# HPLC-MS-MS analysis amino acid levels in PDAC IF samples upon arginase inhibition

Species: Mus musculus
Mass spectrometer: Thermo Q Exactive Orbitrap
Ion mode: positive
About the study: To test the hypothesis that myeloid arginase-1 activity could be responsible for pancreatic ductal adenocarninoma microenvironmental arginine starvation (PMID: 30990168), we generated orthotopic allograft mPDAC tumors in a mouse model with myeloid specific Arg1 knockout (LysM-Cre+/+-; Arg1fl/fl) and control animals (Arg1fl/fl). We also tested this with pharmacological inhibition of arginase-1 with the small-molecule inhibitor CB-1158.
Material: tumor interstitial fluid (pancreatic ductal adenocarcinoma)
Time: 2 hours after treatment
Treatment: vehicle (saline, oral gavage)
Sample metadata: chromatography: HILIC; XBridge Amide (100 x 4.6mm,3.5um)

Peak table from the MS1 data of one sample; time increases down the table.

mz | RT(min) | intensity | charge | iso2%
181.0199 | 11.59 | 3.2e4 | - | -
133.1048 | 11.67 | 2.3e5 | - | -
204.1471 | 11.67 | 8.2e4 | - | -
276.0313 | 11.67 | 6.5e4 | - | -
387.1791 | 11.67 | 3.6e4 | - | -
123.0551 | 11.69 | 7.3e5 | - | -
164.0735 | 11.69 | 1.0e5 | - | -
258.0039 | 11.69 | 5.8e4 | - | -
168.1389 | 11.69 | 5.5e4 | - | -
301.0839 | 11.69 | 4.3e4 | - | -
83.0577 | 11.69 | 3.0e4 | - | -
140.0706 | 11.69 | 2.9e4 | - | -
260.0578 | 11.72 | 7.9e4 | - | -
255.0577 | 11.72 | 5.7e4 | - | -
282.0483 | 11.72 | 5.5e4 | - | -
184.1804 | 11.72 | 4.2e4 | - | -
204.2200 | 11.72 | 3.2e4 | - | -
171.1125 | 11.72 | 2.9e4 | - | -
137.1071 | 11.72 | 2.8e4 | - | -
177.0605 | 11.74 | 8.7e4 | - | -
478.2364 | 11.74 | 8.1e4 | - | -
353.1312 | 11.74 | 5.2e4 | - | -
98.9748 | 11.74 | 4.0e4 | - | -
240.0379 | 11.74 | 3.6e4 | - | -
115.0631 | 11.74 | 3.5e4 | - | -
167.0892 | 11.74 | 3.4e4 | - | -
77.0709 | 11.74 | 3.4e4 | - | -
325.0905 | 11.74 | 3.2e4 | - | -
140.0944 | 11.77 | 1.2e5 | - | -
133.0917 | 11.77 | 1.1e5 | - | -
298.0220 | 11.77 | 7.3e4 | - | -
146.9802 | 11.77 | 5.2e4 | - | -
367.1374 | 11.77 | 4.8e4 | - | -
116.0661 | 11.77 | 4.0e4 | - | -
169.0969 | 11.77 | 3.9e4 | - | -
176.0917 | 11.77 | 3.4e4 | - | -
275.9753 | 11.77 | 3.2e4 | - | -
121.0940 | 11.79 | 7.3e5 | - | -
140.0882 | 11.79 | 2.6e5 | - | -
140.0967 | 11.79 | 1.9e5 | - | -
140.0623 | 11.79 | 1.1e5 | - | -
122.0704 | 11.79 | 9.9e4 | - | -
298.0963 | 11.79 | 7.4e4 | - | -
180.0617 | 11.79 | 7.2e4 | - | -
74.0785 | 11.79 | 6.9e4 | - | -
419.0860 | 11.79 | 4.1e4 | - | -
375.0975 | 11.79 | 3.0e4 | - | -
140.1167 | 11.82 | 3.6e5 | - | -
122.0920 | 11.82 | 2.2e5 | - | -
76.0392 | 11.82 | 1.4e5 | - | -
345.1538 | 11.82 | 1.2e5 | - | -
193.0346 | 11.82 | 9.6e4 | - | -
122.0678 | 11.82 | 9.1e4 | - | -
316.1612 | 11.82 | 8.4e4 | 1 | -
260.1076 | 11.82 | 8.1e4 | - | -
171.0526 | 11.82 | 7.5e4 | - | -
139.3382 | 11.82 | 7.2e4 | - | -
140.8823 | 11.82 | 6.4e4 | - | -
214.6465 | 11.82 | 6.1e4 | - | -
399.1665 | 11.82 | 6.1e4 | - | -
273.9779 | 11.82 | 5.5e4 | - | -
397.1038 | 11.82 | 5.0e4 | - | -
256.0484 | 11.82 | 4.4e4 | - | -
280.0963 | 11.82 | 4.2e4 | - | -
245.1145 | 11.82 | 4.0e4 | - | -
433.3299 | 11.82 | 3.8e4 | - | -
301.1773 | 11.82 | 3.7e4 | - | -
117.1021 | 11.82 | 3.6e4 | - | -
420.3178 | 11.82 | 3.3e4 | - | -
112.0504 | 11.82 | 3.2e4 | - | -
297.1121 | 11.82 | 2.9e4 | - | -
105.0422 | 11.84 | 7.8e5 | - | -
279.1020 | 11.84 | 6.7e5 | - | -
323.1725 | 11.84 | 4.7e5 | - | -
238.0755 | 11.84 | 2.4e5 | - | -
205.1542 | 11.84 | 2.3e5 | - | -
272.1974 | 11.84 | 1.9e5 | - | -
122.1088 | 11.84 | 1.8e5 | - | -
339.1456 | 11.84 | 1.7e5 | - | -
456.2551 | 11.84 | 1.7e5 | - | -
122.0723 | 11.84 | 1.3e5 | - | -
122.1333 | 11.84 | 1.2e5 | - | -
122.0342 | 11.84 | 1.2e5 | - | -
134.0938 | 11.84 | 1.1e5 | - | -
317.1549 | 11.84 | 1.1e5 | - | -
222.0981 | 11.84 | 1.0e5 | - | -
281.1265 | 11.84 | 9.6e4 | - | -
138.1015 | 11.84 | 8.8e4 | - | -
377.1755 | 11.84 | 8.1e4 | - | -
219.0810 | 11.84 | 7.7e4 | - | -
272.0913 | 11.84 | 7.3e4 | - | -
122.0467 | 11.84 | 7.1e4 | - | -
377.1009 | 11.84 | 6.7e4 | - | -
155.0786 | 11.84 | 6.1e4 | - | -
279.6854 | 11.84 | 5.8e4 | - | -
320.0784 | 11.84 | 5.2e4 | - | -
359.1481 | 11.84 | 5.1e4 | - | -
172.1330 | 11.84 | 4.9e4 | - | -
212.1601 | 11.84 | 4.8e4 | - | -
175.1438 | 11.84 | 4.7e4 | - | -
415.1316 | 11.84 | 4.0e4 | - | -
141.0657 | 11.84 | 3.7e4 | - | -
301.1516 | 11.84 | 3.6e4 | - | -
188.1754 | 11.84 | 3.1e4 | - | -
224.1387 | 11.84 | 2.9e4 | - | -
142.1119 | 11.86 | 7.9e5 | - | -
200.0454 | 11.86 | 7.6e5 | - | -
121.0873 | 11.86 | 4.7e5 | - | -
124.0887 | 11.86 | 2.8e5 | - | -
198.1607 | 11.86 | 2.3e5 | - | -
361.1278 | 11.86 | 1.5e5 | - | -
199.1425 | 11.86 | 1.5e5 | - | -
428.2856 | 11.86 | 1.3e5 | - | -
104.0867 | 11.86 | 1.0e5 | - | -
278.2045 | 11.86 | 8.3e4 | - | -
138.1079 | 11.86 | 6.7e4 | - | -
449.2441 | 11.86 | 6.1e4 | - | -
303.1082 | 11.86 | 4.9e4 | - | -
338.1425 | 11.86 | 4.4e4 | - | -
138.0913 | 11.86 | 4.4e4 | - | -
347.3341 | 11.86 | 4.2e4 | - | -
242.1258 | 11.86 | 4.0e4 | - | -
138.1156 | 11.86 | 3.9e4 | - | -
123.9405 | 11.86 | 3.7e4 | - | -
341.0635 | 11.86 | 2.9e4 | - | -
162.0896 | 11.89 | 6.9e5 | - | -
70.0651 | 11.89 | 5.7e5 | - | -
216.0193 | 11.89 | 1.9e5 | - | -
301.1897 | 11.89 | 7.8e4 | - | -
140.8840 | 11.89 | 6.8e4 | - | -
202.0435 | 11.89 | 6.7e4 | - | -
225.1886 | 11.89 | 5.5e4 | - | -
174.1233 | 11.89 | 4.9e4 | - | -
377.1192 | 11.89 | 4.4e4 | - | -
140.1695 | 11.91 | 3.4e5 | - | -
140.0476 | 11.91 | 2.9e5 | - | -
122.1014 | 11.94 | 2.2e5 | - | -
74.0721 | 11.94 | 1.5e5 | - | -
122.0355 | 11.94 | 1.1e5 | - | -
141.1116 | 11.94 | 9.5e4 | - | -
122.0484 | 11.94 | 7.1e4 | - | -
409.1819 | 11.94 | 3.5e4 | - | -
218.0175 | 11.94 | 3.2e4 | - | -
121.4588 | 11.94 | 2.9e4 | - | -
140.0899 | 11.96 | 2.1e5 | - | -
375.1221 | 11.96 | 9.7e4 | - | -
219.1223 | 11.96 | 6.4e4 | - | -
204.1228 | 11.96 | 4.7e4 | - | -
229.0947 | 11.96 | 4.7e4 | - | -
136.0757 | 11.96 | 4.1e4 | - | -
111.0439 | 11.96 | 3.9e4 | - | -
280.1054 | 11.96 | 3.8e4 | - | -
134.1173 | 11.96 | 3.6e4 | - | -
102.0660 | 11.96 | 3.4e4 | - | -
184.0975 | 11.96 | 3.4e4 | - | -
71.0684 | 11.96 | 3.1e4 | - | -
75.0570 | 11.99 | 3.3e5 | - | -
163.1108 | 11.99 | 9.6e4 | - | -
91.0834 | 11.99 | 7.2e4 | - | -
139.0990 | 11.99 | 6.2e4 | - | -
139.3399 | 11.99 | 5.8e4 | - | -
123.0898 | 11.99 | 5.1e4 | - | -
233.0782 | 11.99 | 4.8e4 | - | -
170.0923 | 11.99 | 4.8e4 | - | -
146.1174 | 11.99 | 4.2e4 | - | -
139.1230 | 11.99 | 4.2e4 | - | -
365.1560 | 11.99 | 3.9e4 | - | -
129.0740 | 11.99 | 3.7e4 | - | -
84.0807 | 12.01 | 3.9e5 | - | -
140.1278 | 12.01 | 3.4e5 | - | -
122.0930 | 12.01 | 2.2e5 | - | -
185.1176 | 12.01 | 2.2e5 | - | -
140.1301 | 12.01 | 1.1e5 | - | -
123.0906 | 12.01 | 9.4e4 | - | -
122.1028 | 12.01 | 8.4e4 | - | -
77.0269 | 12.01 | 7.2e4 | - | -
122.1217 | 12.01 | 6.8e4 | - | -
130.0971 | 12.01 | 5.1e4 | - | -
122.1124 | 12.01 | 4.7e4 | - | -
123.1033 | 12.01 | 4.5e4 | - | -
368.1917 | 12.01 | 4.2e4 | - | -
372.3463 | 12.01 | 3.6e4 | - | -
138.1051 | 12.04 | 1.3e5 | - | -
463.2598 | 12.04 | 9.7e4 | - | -
140.0633 | 12.04 | 8.4e4 | - | -
93.0991 | 12.04 | 7.4e4 | - | -
135.1012 | 12.04 | 6.4e4 | - | -
140.2304 | 12.04 | 5.1e4 | - | -
139.8768 | 12.04 | 5.0e4 | - | -
300.2008 | 12.04 | 3.9e4 | - | -
247.1775 | 12.04 | 3.3e4 | - | -
115.0694 | 12.06 | 1.1e5 | - | -
185.1352 | 12.08 | 2.9e5 | - | -
260.1964 | 12.08 | 2.5e5 | - | -
167.1031 | 12.08 | 1.3e5 | - | -
140.1534 | 12.08 | 8.1e4 | - | -
294.2270 | 12.08 | 7.1e4 | - | -
176.1161 | 12.08 | 7.0e4 | - | -
223.0240 | 12.08 | 6.7e4 | - | -
129.0676 | 12.08 | 5.5e4 | - | -
89.0911 | 12.08 | 4.5e4 | - | -
416.3721 | 12.08 | 3.7e4 | - | -
283.0947 | 12.08 | 3.2e4 | - | -
224.0876 | 12.08 | 3.0e4 | - | -
184.1298 | 12.11 | 5.4e5 | - | -
122.0807 | 12.11 | 3.1e5 | - | -
136.0999 | 12.11 | 1.4e5 | - | -
144.1379 | 12.11 | 6.9e4 | - | -
309.1647 | 12.11 | 5.8e4 | - | -
140.0711 | 12.11 | 5.2e4 | - | -
183.1201 | 12.11 | 4.7e4 | - | -
470.2644 | 12.11 | 3.7e4 | - | -
432.2370 | 12.11 | 3.0e4 | - | -
154.1233 | 12.13 | 8.0e5 | - | -
207.1087 | 12.13 | 4.6e5 | - | -
148.1096 | 12.13 | 3.2e5 | - | -
207.0503 | 12.13 | 2.3e5 | - | -
187.1310 | 12.13 | 2.0e5 | - | -
190.1565 | 12.13 | 1.7e5 | - | -
169.0942 | 12.13 | 1.1e5 | - | -
122.0679 | 12.13 | 1.0e5 | - | -
213.0743 | 12.13 | 9.7e4 | - | -
199.0906 | 12.13 | 7.7e4 | - | -
130.0810 | 12.13 | 7.4e4 | - | -
330.1769 | 12.13 | 7.2e4 | - | -
130.0818 | 12.13 | 6.2e4 | - | -
253.0945 | 12.13 | 5.1e4 | - | -
157.1307 | 12.13 | 5.0e4 | - | -
359.2379 | 12.13 | 4.5e4 | - | -
183.1266 | 12.13 | 3.6e4 | - | -
74.0231 | 12.13 | 3.4e4 | - | -
133.1048 | 12.16 | 2.6e5 | - | -
286.2129 | 12.16 | 2.3e5 | - | -
149.1164 | 12.16 | 1.6e5 | - | -
324.1588 | 12.16 | 8.5e4 | - | -
149.1195 | 12.16 | 8.1e4 | - | -
324.2270 | 12.16 | 7.5e4 | - | -
148.0969 | 12.16 | 4.5e4 | - | -
415.2103 | 12.16 | 4.3e4 | - | -
127.0322 | 12.16 | 3.7e4 | - | -
147.1200 | 12.18 | 1.5e5 | - | -
185.0689 | 12.18 | 7.2e4 | - | -
211.1411 | 12.18 | 5.0e4 | - | -
141.1141 | 12.20 | 1.6e5 | - | -
137.1162 | 12.20 | 1.2e5 | - | -
147.1781 | 12.20 | 6.4e4 | - | -
186.1331 | 12.20 | 6.2e4 | - | -
352.1585 | 12.20 | 3.8e4 | - | -
140.1453 | 12.20 | 3.0e4 | - | -
140.1032 | 12.23 | 5.6e5 | - | -
223.0827 | 12.23 | 3.9e5 | - | -
185.1356 | 12.23 | 3.1e5 | - | -
147.1185 | 12.23 | 2.9e5 | - | -
122.0892 | 12.23 | 2.5e5 | - | -
189.1682 | 12.23 | 2.3e5 | - | -
154.1297 | 12.23 | 1.7e5 | - | -
245.0804 | 12.23 | 1.5e5 | - | -
185.1382 | 12.23 | 1.2e5 | - | -
197.1003 | 12.23 | 1.1e5 | - | -
147.1204 | 12.23 | 9.3e4 | - | -
185.0339 | 12.23 | 6.3e4 | - | -
163.1073 | 12.23 | 5.7e4 | - | -
225.0807 | 12.23 | 3.4e4 | - | -
84.0807 | 12.25 | 7.9e5 | - | -
155.1332 | 12.25 | 1.1e5 | - | -
191.1636 | 12.25 | 9.1e4 | - | -
286.1068 | 12.25 | 9.0e4 | - | -
101.1072 | 12.25 | 6.7e4 | - | -
77.0911 | 12.25 | 6.3e4 | - | -
368.1322 | 12.25 | 5.1e4 | - | -
181.0966 | 12.25 | 4.2e4 | - | -
229.1028 | 12.25 | 3.0e4 | - | -
88.1119 | 12.25 | 3.0e4 | - | -
147.1173 | 12.28 | 2.1e5 | - | -
189.1664 | 12.28 | 2.0e5 | - | -
130.0904 | 12.28 | 7.3e4 | - | -
147.1224 | 12.28 | 5.6e4 | - | -
177.1089 | 12.28 | 3.4e4 | - | -
139.1230 | 12.28 | 3.4e4 | - | -
182.0252 | 12.28 | 3.2e4 | - | -
133.1049 | 12.30 | 2.4e5 | - | -
215.0644 | 12.30 | 7.5e4 | - | -
99.0915 | 12.30 | 4.8e4 | - | -
191.0762 | 12.33 | 2.1e5 | - | -
189.1518 | 12.33 | 1.9e5 | - | -
122.0933 | 12.33 | 1.4e5 | - | -
199.0008 | 12.33 | 6.6e4 | - | -
147.1019 | 12.33 | 5.1e4 | - | -
85.0840 | 12.33 | 4.8e4 | - | -
122.0354 | 12.33 | 3.9e4 | - | -
346.1504 | 12.33 | 3.7e4 | - | -
140.0896 | 12.35 | 1.3e5 | - | -
370.2519 | 12.35 | 5.8e4 | - | -
147.0921 | 12.35 | 5.2e4 | - | -
147.1243 | 12.35 | 3.6e4 | - | -
204.2200 | 12.35 | 3.5e4 | - | -
189.1769 | 12.35 | 3.2e4 | - | -
155.1343 | 12.37 | 6.0e4 | - | -
185.1430 | 12.37 | 4.2e4 | - | -
138.0484 | 12.37 | 2.9e4 | - | -
90.0945 | 12.40 | 1.6e5 | - | -
245.0646 | 12.40 | 6.0e4 | - | -
135.0876 | 12.40 | 2.9e4 | - | -
369.2483 | 12.43 | 2.9e5 | - | -
175.1107 | 12.43 | 5.0e4 | - | -
210.2666 | 12.43 | 4.1e4 | - | -
156.1020 | 12.43 | 3.5e4 | - | -
143.1175 | 12.43 | 3.2e4 | - | -
146.1699 | 12.43 | 2.9e4 | - | -
80.0494 | 12.45 | 9.0e4 | - | -
112.0756 | 12.45 | 3.6e4 | - | -
200.9963 | 12.45 | 3.3e4 | - | -
210.1960 | 12.50 | 3.7e4 | - | -
348.0693 | 12.50 | 3.6e4 | - | -
375.0972 | 12.50 | 2.9e4 | - | -
473.2630 | 12.52 | 8.1e4 | - | -
148.0600 | 12.52 | 4.5e4 | - | -
146.1712 | 12.52 | 3.7e4 | - | -
209.1280 | 12.52 | 3.6e4 | - | -
434.3113 | 12.52 | 3.3e4 | - | -
432.2368 | 12.52 | 2.9e4 | - | -
122.0797 | 12.55 | 8.5e4 | - | -
129.0674 | 12.55 | 6.2e4 | - | -
105.0675 | 12.55 | 3.1e4 | - | -
79.9896 | 12.57 | 7.9e5 | - | -
140.1277 | 12.70 | 4.0e4 | - | -
325.1597 | 12.75 | 9.5e4 | - | -
122.0934 | 12.75 | 5.0e4 | - | -
129.0677 | 12.82 | 6.2e4 | - | -
175.1439 | 12.87 | 6.8e5 | 1 | -
193.1545 | 12.89 | 5.5e4 | - | -
159.1487 | 12.94 | 5.0e4 | - | -
140.1032 | 12.97 | 1.0e5 | - | -
181.0364 | 13.00 | 3.0e4 | - | -
122.0890 | 13.10 | 3.0e4 | - | -
473.2636 | 13.12 | 5.4e4 | - | -
146.1709 | 13.12 | 3.6e4 | - | -
132.1069 | 13.12 | 2.9e4 | - | -
123.0551 | 13.17 | 6.5e5 | - | -
298.1867 | 13.20 | 1.3e5 | 1 | -
117.1133 | 13.25 | 1.6e5 | - | -
155.0869 | 13.25 | 7.2e4 | - | -
367.0931 | 13.25 | 2.8e4 | - | -
132.0769 | 13.27 | 4.2e4 | - | -
140.1029 | 13.35 | 4.9e4 | - | -
142.9479 | 13.35 | 4.8e4 | - | -
123.0551 | 13.50 | 6.3e5 | - | -
206.1516 | 13.50 | 2.5e5 | 2 | -
146.1589 | 13.76 | 3.7e4 | - | -
74.0964 | 13.78 | 5.7e5 | - | -
132.0769 | 13.86 | 7.1e4 | - | -
146.1590 | 13.86 | 4.6e4 | - | -
153.0899 | 13.88 | 2.2e5 | - | -
122.0935 | 13.96 | 3.0e4 | - | -
74.0964 | 13.99 | 6.8e5 | - | -
123.0551 | 14.04 | 6.6e5 | - | -
74.0964 | 14.09 | 6.6e5 | - | -
123.0551 | 14.19 | 6.3e5 | - | -
132.0976 | 14.21 | 2.9e4 | - | -
146.1591 | 14.42 | 6.3e4 | - | -
123.0551 | 14.57 | 6.0e5 | - | -
414.3203 | 14.59 | 3.0e4 | - | -
444.3310 | 14.62 | 5.4e4 | - | -
346.3307 | 14.65 | 4.6e5 | 1 | -
286.2483 | 14.65 | 2.9e5 | 1 | -
372.3463 | 14.65 | 7.3e4 | - | -
374.3621 | 14.65 | 3.5e4 | - | -
344.3151 | 14.65 | 3.4e4 | - | -
258.2172 | 14.65 | 3.2e4 | - | -
290.2684 | 14.65 | 3.0e4 | - | -
318.2995 | 14.67 | 9.0e4 | 1 | -
90.0913 | 14.70 | 5.2e5 | - | -
